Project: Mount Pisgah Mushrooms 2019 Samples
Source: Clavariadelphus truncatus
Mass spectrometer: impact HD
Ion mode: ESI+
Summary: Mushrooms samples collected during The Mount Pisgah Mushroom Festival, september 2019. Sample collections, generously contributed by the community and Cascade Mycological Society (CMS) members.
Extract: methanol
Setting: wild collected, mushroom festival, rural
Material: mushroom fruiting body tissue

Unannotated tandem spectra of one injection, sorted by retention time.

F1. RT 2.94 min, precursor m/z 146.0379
s, > 20 %: [91.026 / 117.032 / 118.040]
m, 5–20 %: [92.030 / 119.042 / 123.990 / 128.025]
w, ≤ 5 %: [60.956 / 65.008 / 77.008 / 84.931 / 89.012 / 90.017 / 91.002 / 101.014 / 121.995 / 129.020 / 132.939 / 146.036]

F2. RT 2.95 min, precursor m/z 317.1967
s, > 20 %: [158.097 / 159.070]
m, 5–20 %: [98.070 / 130.042 / 132.057 / 144.059 / 159.101]
w, ≤ 5 %: [90.027 / 102.029 / 116.045 / 160.072 / 170.039 / 270.193]

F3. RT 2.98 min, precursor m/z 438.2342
s, > 20 %: [86.067 / 147.022 / 204.086 / 218.102 / 292.189 / 421.204 / 438.232]
m, 5–20 %: [72.052 / 110.045 / 116.047 / 120.055 / 136.039 / 148.026 / 183.131 / 205.092 / 211.128 / 213.107 / 219.105 / 229.138 / 275.162 / 395.215 / 422.208]

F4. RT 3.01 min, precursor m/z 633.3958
s, > 20 %: [211.126 / 213.107 / 308.187 / 421.274 / 520.311]
m, 5–20 %: [86.068 / 110.044 / 120.056 / 169.076 / 183.130 / 195.094 / 212.128 / 306.086 / 308.083 / 309.189 / 358.154 / 384.215 / 393.278 / 422.271 / 521.310 / 631.351 / 633.404]

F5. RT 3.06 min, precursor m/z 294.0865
s, > 20 %: [150.070]
m, 5–20 %: [98.981 / 118.038 / 120.056 / 121.039 / 123.055 / 133.040 / 136.039 / 149.062 / 151.072 / 159.058 / 161.041 / 176.049 / 187.060 / 202.068 / 230.064 / 292.165]
w, ≤ 5 %: [130.043 / 175.023 / 212.054 / 213.059 / 231.053]

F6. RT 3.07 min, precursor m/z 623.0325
s, > 20 %: [477.985 / 540.004 / 558.016 / 623.032]
m, 5–20 %: [289.931 / 331.945 / 351.951 / 393.964 / 395.959 / 413.972 / 415.967 / 455.983 / 457.977 / 475.991 / 541.006]
w, ≤ 5 %: [269.924 / 290.917 / 353.944]

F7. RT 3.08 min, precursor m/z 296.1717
s, > 20 %: [70.035 / 150.068 / 266.173 / 296.176]
m, 5–20 %: [81.039 / 98.981 / 103.029 / 105.044 / 120.056 / 133.039 / 137.023 / 145.031 / 149.001 / 154.990 / 160.066 / 161.040 / 165.990 / 173.074 / 202.070 / 208.077 / 224.150 / 294.169]

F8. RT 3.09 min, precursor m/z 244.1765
s, > 20 %: [172.067 / 198.048 / 216.061]
m, 5–20 %: [103.029 / 118.042 / 130.041 / 145.054 / 153.000 / 157.045 / 170.051 / 171.052 / 173.072 / 199.051 / 200.065 / 217.061 / 227.043]
w, ≤ 5 %: [79.024 / 91.027 / 130.026 / 183.053 / 201.069 / 209.031]

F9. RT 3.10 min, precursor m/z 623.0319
s, > 20 %: [477.985 / 540.004 / 558.016 / 623.032]
m, 5–20 %: [289.931 / 331.945 / 351.951 / 393.964 / 413.972 / 415.966 / 455.982 / 475.991 / 541.006]

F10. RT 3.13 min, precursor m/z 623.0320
s, > 20 %: [475.989 / 477.984 / 540.004 / 558.016 / 623.032]
m, 5–20 %: [289.931 / 331.944 / 351.952 / 393.963 / 413.971 / 415.966 / 455.982 / 457.980 / 541.008]
w, ≤ 5 %: [269.925 / 329.951 / 353.948 / 559.016]

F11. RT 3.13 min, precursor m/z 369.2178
s, > 20 %: [369.214]
m, 5–20 %: [95.059 / 110.044 / 120.056 / 129.078 / 222.096 / 367.203]
w, ≤ 5 %: [86.067 / 123.017 / 145.075 / 149.051 / 156.118 / 175.055 / 211.062 / 223.076 / 243.925 / 245.056 / 267.128 / 282.129 / 283.111 / 351.201 / 355.925]

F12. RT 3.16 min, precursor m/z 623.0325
s, > 20 %: [393.963 / 477.985 / 540.004 / 558.015 / 623.031]
m, 5–20 %: [289.934 / 331.944 / 351.951 / 413.970 / 415.965 / 455.983 / 457.981 / 475.990 / 541.005]
w, ≤ 5 %: [269.926 / 290.915 / 353.948 / 478.985]

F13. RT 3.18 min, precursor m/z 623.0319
s, > 20 %: [477.985 / 540.004 / 558.016 / 623.033]
m, 5–20 %: [289.932 / 331.945 / 351.952 / 353.948 / 393.964 / 413.971 / 415.967 / 455.983 / 475.989 / 541.006]
w, ≤ 5 %: [269.923 / 457.980 / 478.983]

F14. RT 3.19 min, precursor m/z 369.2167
s, > 20 %: [245.890 / 367.200 / 369.216]
m, 5–20 %: [215.889 / 233.903 / 281.915 / 299.923]
w, ≤ 5 %: [70.033 / 167.035 / 175.014 / 177.074 / 180.079 / 197.921 / 229.064 / 233.951 / 251.917 / 263.076 / 263.897 / 307.155 / 317.940 / 331.932 / 349.154]

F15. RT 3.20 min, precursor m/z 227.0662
s, > 20 %: [167.040 / 185.053]
m, 5–20 %: [140.027 / 168.043]
w, ≤ 5 %: [121.076 / 151.113 / 186.056 / 195.039]

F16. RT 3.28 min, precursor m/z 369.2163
s, > 20 %: [367.199 / 369.215]
m, 5–20 %: [120.022 / 145.078 / 160.054 / 165.069 / 222.081 / 240.049 / 247.918 / 257.055 / 263.070 / 279.138 / 349.195 / 351.208]
w, ≤ 5 %: [105.045 / 107.061 / 130.027 / 139.058 / 149.034 / 223.071 / 269.933 / 307.137]

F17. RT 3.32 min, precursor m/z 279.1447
s, > 20 %: [119.048 / 120.056 / 130.042 / 214.143 / 232.154 / 233.158]
m, 5–20 %: [91.026 / 95.058 / 103.028 / 105.044 / 118.040 / 131.061 / 132.059 / 144.058 / 215.146 / 279.143]
w, ≤ 5 %: [117.046 / 121.061 / 143.051 / 145.071 / 158.077 / 204.155]

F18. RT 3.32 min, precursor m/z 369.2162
s, > 20 %: [367.200 / 369.216]
m, 5–20 %: [351.202]
w, ≤ 5 %: [81.037 / 86.070 / 99.054 / 120.050 / 134.082 / 161.060 / 162.069 / 170.039 / 183.096 / 206.069 / 207.065 / 233.901 / 241.089 / 247.920 / 254.129 / 271.917 / 274.130 / 285.171 / 352.238]

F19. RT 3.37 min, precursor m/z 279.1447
s, > 20 %: [279.143]
m, 5–20 %: [79.024 / 84.932 / 91.027 / 93.042 / 95.058 / 105.044 / 107.023 / 117.045 / 131.061 / 133.078 / 191.070 / 196.067 / 218.096 / 232.156]
w, ≤ 5 %: [89.015 / 107.058 / 114.984 / 169.916 / 185.030 / 205.084 / 221.099]

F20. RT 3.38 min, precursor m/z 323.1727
s, > 20 %: [323.172]
m, 5–20 %: [120.057 / 121.061 / 175.036 / 186.074 / 288.184 / 306.193 / 321.203]
w, ≤ 5 %: [109.038 / 147.094 / 171.097 / 173.059 / 192.120 / 219.080 / 248.109 / 265.094 / 277.167 / 321.114]

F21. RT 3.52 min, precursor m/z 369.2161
s, > 20 %: [367.201 / 369.216]
m, 5–20 %: [211.077]
w, ≤ 5 %: [86.069 / 98.070 / 117.045 / 123.053 / 160.990 / 166.030 / 181.102 / 201.028 / 211.047 / 212.059 / 217.144 / 223.085 / 223.140 / 227.039 / 233.047 / 245.059 / 271.112 / 307.137 / 349.188]

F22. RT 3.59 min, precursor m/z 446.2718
s, > 20 %: [136.039 / 446.270]
m, 5–20 %: [160.074]
w, ≤ 5 %: [84.051 / 93.043 / 105.044 / 109.074 / 114.068 / 125.074 / 131.061 / 137.039 / 137.071 / 147.096 / 158.060 / 162.056 / 163.096 / 167.093 / 182.076 / 293.196 / 330.186 / 429.243 / 443.193]

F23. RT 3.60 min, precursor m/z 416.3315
s, > 20 %: [102.065 / 416.330]
m, 5–20 %: [95.058 / 132.044 / 193.105 / 196.086 / 210.130 / 227.125 / 233.919 / 240.100 / 258.121 / 293.199 / 373.189]
w, ≤ 5 %: [131.063 / 147.094 / 185.114 / 212.112 / 257.143 / 351.168 / 399.240 / 414.226 / 414.270]

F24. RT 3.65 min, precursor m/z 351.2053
s, > 20 %: [349.190 / 351.206]
m, 5–20 %: [133.078 / 137.072 / 167.088 / 335.212]
w, ≤ 5 %: [91.030 / 131.063 / 135.095 / 139.099 / 145.077 / 147.096 / 149.073 / 159.057 / 161.056 / 163.091 / 185.082 / 195.044 / 198.088 / 229.063 / 239.027 / 249.155]

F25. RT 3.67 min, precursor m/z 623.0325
s, > 20 %: [477.985 / 540.005 / 558.016 / 623.031]
m, 5–20 %: [289.934 / 331.943 / 351.951 / 393.964 / 413.971 / 415.966 / 455.982 / 457.979 / 475.990 / 541.005]
w, ≤ 5 %: [125.968 / 269.925 / 329.950 / 352.937 / 353.947 / 373.958]

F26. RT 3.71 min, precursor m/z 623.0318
s, > 20 %: [477.985 / 540.004 / 558.015 / 623.031]
m, 5–20 %: [331.945 / 351.951 / 393.964 / 413.971 / 415.966 / 455.981 / 475.989 / 541.005]
w, ≤ 5 %: [289.934 / 351.205 / 457.977 / 478.986]

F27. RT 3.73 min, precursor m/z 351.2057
s, > 20 %: [351.205]
m, 5–20 %: [349.190]
w, ≤ 5 %: [81.041 / 91.028 / 107.058 / 119.061 / 135.093 / 147.093 / 165.069 / 179.088 / 189.036 / 211.051 / 215.042 / 225.031 / 227.047 / 229.060 / 231.083 / 233.104 / 247.071 / 267.156 / 333.192 / 335.211]

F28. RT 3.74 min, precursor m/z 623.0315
s, > 20 %: [477.986 / 540.004 / 558.016 / 623.032]
m, 5–20 %: [331.944 / 351.951 / 393.965 / 413.971 / 415.966 / 455.984 / 457.978 / 475.990 / 541.006]
w, ≤ 5 %: [287.935 / 289.932 / 353.949]

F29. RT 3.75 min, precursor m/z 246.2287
s, > 20 %: [228.217 / 246.228]
m, 5–20 %: [70.034 / 88.049 / 106.060 / 121.014]
w, ≤ 5 %: [83.056 / 102.067 / 107.059 / 120.056 / 139.027 / 139.090 / 163.127 / 169.048 / 176.091 / 184.186 / 202.198 / 219.053 / 229.218 / 244.193]

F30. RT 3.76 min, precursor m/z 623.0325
s, > 20 %: [477.986 / 540.004 / 558.015 / 623.031]
m, 5–20 %: [331.945 / 351.951 / 393.965 / 413.970 / 415.965 / 455.983 / 457.979 / 475.989 / 541.009]
w, ≤ 5 %: [289.932 / 353.948]

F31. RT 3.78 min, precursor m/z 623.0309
s, > 20 %: [477.984 / 540.004 / 558.015 / 623.032]
m, 5–20 %: [289.932 / 331.945 / 351.951 / 393.964 / 413.971 / 415.967 / 455.983 / 457.977 / 475.989 / 541.007]
w, ≤ 5 %: [290.915]

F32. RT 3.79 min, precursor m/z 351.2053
s, > 20 %: [349.189 / 351.204]
w, ≤ 5 %: [95.059 / 105.045 / 143.062 / 145.081 / 149.110 / 165.069 / 167.121 / 179.086 / 181.105 / 195.111 / 251.105 / 255.083 / 256.135 / 265.123 / 269.091 / 275.128 / 297.979 / 333.164 / 333.196 / 334.197]

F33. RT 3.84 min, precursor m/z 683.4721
s, > 20 %: [353.222 / 354.225]
m, 5–20 %: [351.206 / 622.031]
w, ≤ 5 %: [352.212 / 355.227 / 369.187]

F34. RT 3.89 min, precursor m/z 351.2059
s, > 20 %: [349.190 / 351.206]
m, 5–20 %: [79.026 / 81.042 / 91.024 / 93.043 / 121.078 / 133.077 / 145.079 / 169.082 / 171.094 / 331.184]
w, ≤ 5 %: [107.059 / 121.041 / 149.075 / 163.019 / 178.113 / 185.111 / 195.109 / 237.094 / 259.069 / 270.135]

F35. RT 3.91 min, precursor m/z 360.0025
s, > 20 %: [186.167]
m, 5–20 %: [81.040 / 83.056 / 109.074 / 121.079 / 170.980 / 184.150 / 187.170 / 216.143 / 217.148 / 272.117 / 283.083 / 340.121 / 341.092 / 341.199 / 357.192]
w, ≤ 5 %: [161.038 / 238.170 / 329.165]

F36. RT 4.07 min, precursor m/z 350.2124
s, > 20 %: [81.041 / 121.043 / 131.065 / 133.076 / 149.110 / 159.098 / 163.094 / 173.096 / 195.117 / 229.069 / 243.123 / 249.125 / 263.118 / 263.156 / 267.164 / 269.095 / 271.162 / 277.207 / 303.181 / 305.166 / 333.164 / 335.216]

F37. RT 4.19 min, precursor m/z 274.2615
s, > 20 %: [274.261]
m, 5–20 %: [88.048 / 106.061 / 256.250]
w, ≤ 5 %: [70.034 / 71.055 / 89.051 / 102.064 / 107.062 / 212.219 / 230.233 / 257.254]

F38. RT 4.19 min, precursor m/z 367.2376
s, > 20 %: [367.237]
m, 5–20 %: [365.222]
w, ≤ 5 %: [153.037 / 165.071 / 197.031 / 215.041 / 233.056 / 235.114 / 247.070 / 255.076 / 271.120 / 274.087 / 283.109 / 285.183 / 335.208 / 351.172 / 365.160]

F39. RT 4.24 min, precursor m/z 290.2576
s, > 20 %: [88.048 / 242.233 / 290.257]
m, 5–20 %: [118.062 / 243.236]
w, ≤ 5 %: [74.029 / 122.058 / 228.217 / 272.246]

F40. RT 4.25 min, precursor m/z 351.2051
s, > 20 %: [351.205]
m, 5–20 %: [163.052 / 331.177 / 333.195 / 349.188]
w, ≤ 5 %: [109.075 / 143.063 / 157.079 / 210.104 / 220.115 / 241.090 / 263.145 / 275.104 / 287.082 / 287.186 / 309.161 / 313.169 / 333.162]

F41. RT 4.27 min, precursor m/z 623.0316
s, > 20 %: [475.990 / 477.985 / 540.004 / 558.015 / 623.032]
m, 5–20 %: [289.932 / 290.918 / 331.946 / 351.951 / 393.964 / 413.970 / 415.966 / 455.982 / 541.006]
w, ≤ 5 %: [269.924 / 353.949 / 457.978 / 478.982]

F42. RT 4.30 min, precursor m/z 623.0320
s, > 20 %: [477.985 / 540.004 / 558.014 / 623.031]
m, 5–20 %: [331.944 / 351.952 / 393.964 / 413.972 / 415.967 / 455.982 / 457.976 / 475.988 / 541.008]
w, ≤ 5 %: [289.932]

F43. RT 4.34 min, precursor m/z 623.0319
s, > 20 %: [477.986 / 540.004 / 558.015 / 623.031]
m, 5–20 %: [331.944 / 351.952 / 393.963 / 413.970 / 415.966 / 455.984 / 475.989 / 541.006]
w, ≤ 5 %: [289.932]

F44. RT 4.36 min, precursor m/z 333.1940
s, > 20 %: [333.193]
w, ≤ 5 %: [67.022 / 79.025 / 107.062 / 110.951 / 133.077 / 147.097 / 149.076 / 156.995 / 157.079 / 162.109 / 171.098 / 183.098 / 186.129 / 197.108 / 201.142 / 251.082 / 257.099 / 315.179 / 331.147]

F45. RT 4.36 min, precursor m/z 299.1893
s, > 20 %: [145.079 / 299.189]
m, 5–20 %: [131.062 / 146.082 / 147.095 / 159.096 / 169.082 / 197.115 / 284.165]
w, ≤ 5 %: [93.043 / 105.044 / 107.058 / 119.061 / 121.078 / 129.046 / 130.054 / 170.086 / 171.097 / 185.116 / 195.100 / 198.121 / 253.178]

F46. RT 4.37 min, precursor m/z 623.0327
s, > 20 %: [477.985 / 540.004 / 558.016 / 623.031]
m, 5–20 %: [331.943 / 351.953 / 393.964 / 413.970 / 415.970 / 455.982 / 475.990 / 541.006]
w, ≤ 5 %: [289.931 / 457.978]

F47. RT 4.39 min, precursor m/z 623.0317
s, > 20 %: [477.985 / 540.004 / 558.016 / 623.031]
m, 5–20 %: [331.944 / 351.952 / 393.963 / 413.971 / 415.966 / 455.981 / 475.989 / 541.007]
w, ≤ 5 %: [333.939 / 395.959 / 457.976]

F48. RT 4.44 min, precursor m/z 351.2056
s, > 20 %: [351.204]
m, 5–20 %: [211.078 / 227.041 / 245.055 / 349.193]
w, ≤ 5 %: [105.042 / 121.007 / 135.056 / 163.088 / 185.115 / 209.027 / 246.057 / 247.921 / 257.135 / 291.145]

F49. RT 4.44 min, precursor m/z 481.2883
s, > 20 %: [481.287]
w, ≤ 5 %: [165.993 / 301.130 / 351.173 / 479.271]

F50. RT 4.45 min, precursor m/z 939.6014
s, > 20 %: [481.288 / 482.292 / 483.303]
m, 5–20 %: [479.270 / 484.309]
w, ≤ 5 %: [480.273]

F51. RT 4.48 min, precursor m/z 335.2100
s, > 20 %: [333.194 / 335.209]
m, 5–20 %: [95.058 / 225.093]
w, ≤ 5 %: [107.058 / 130.040 / 149.073 / 195.081 / 259.188]

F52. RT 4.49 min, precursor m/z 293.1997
s, > 20 %: [95.022 / 107.023 / 149.074 / 163.091 / 209.099]
m, 5–20 %: [79.025 / 81.041 / 91.027 / 93.042 / 95.057 / 96.025 / 105.043 / 107.059 / 109.039 / 117.047 / 119.061 / 121.040 / 121.077 / 131.062 / 145.079 / 151.090 / 293.201]

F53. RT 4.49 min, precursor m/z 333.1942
s, > 20 %: [333.193]
m, 5–20 %: [95.059]
w, ≤ 5 %: [151.093 / 159.095 / 175.129 / 179.964 / 187.058 / 187.135 / 207.085 / 241.061 / 253.177 / 317.199 / 331.148 / 331.173]

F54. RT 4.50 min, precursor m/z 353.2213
s, > 20 %: [100.085 / 212.092 / 223.052 / 243.073 / 267.080 / 333.168 / 351.174 / 353.216]
m, 5–20 %: [105.043 / 135.094 / 155.016 / 165.108 / 203.043 / 237.085 / 241.056 / 251.082 / 334.167]

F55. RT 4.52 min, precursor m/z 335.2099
s, > 20 %: [335.209]
m, 5–20 %: [333.193]
w, ≤ 5 %: [97.072 / 100.087 / 143.069 / 145.084 / 147.091 / 149.073 / 161.064 / 190.140 / 199.126 / 221.098 / 225.091 / 269.098 / 317.209]

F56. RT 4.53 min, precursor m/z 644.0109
s, > 20 %: [331.176 / 335.209]
m, 5–20 %: [332.181 / 333.192 / 336.212 / 437.189 / 438.191]
w, ≤ 5 %: [184.057 / 195.119 / 295.215 / 351.177 / 369.188 / 644.014]

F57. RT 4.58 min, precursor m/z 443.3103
s, > 20 %: [132.078 / 315.221 / 316.225]
m, 5–20 %: [69.040 / 86.068 / 95.057 / 107.059 / 121.079 / 123.091 / 149.998 / 159.095 / 173.078 / 213.110 / 217.106 / 245.056 / 255.164 / 301.171 / 369.184 / 397.302 / 398.302 / 423.281 / 443.315]

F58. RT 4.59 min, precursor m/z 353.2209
s, > 20 %: [353.221]
m, 5–20 %: [93.042 / 95.058 / 100.084 / 154.100 / 168.120 / 172.114 / 211.049 / 211.077 / 229.059 / 237.135 / 245.053 / 247.072 / 269.092 / 287.102 / 333.164 / 351.179]
w, ≤ 5 %: [195.052 / 267.077 / 273.092 / 277.199 / 294.231]

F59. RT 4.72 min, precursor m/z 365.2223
s, > 20 %: [363.206 / 365.221]
m, 5–20 %: [195.083]
w, ≤ 5 %: [137.073 / 147.094 / 257.178 / 313.175 / 333.197]

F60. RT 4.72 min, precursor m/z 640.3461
s, > 20 %: [188.073 / 333.193 / 337.265 / 338.269 / 538.291 / 556.299]
m, 5–20 %: [122.035 / 140.049 / 152.049 / 170.062 / 206.085 / 220.021 / 276.048 / 294.064 / 335.210 / 473.193 / 539.296 / 557.307 / 604.323]
w, ≤ 5 %: [331.181 / 334.197 / 339.265]
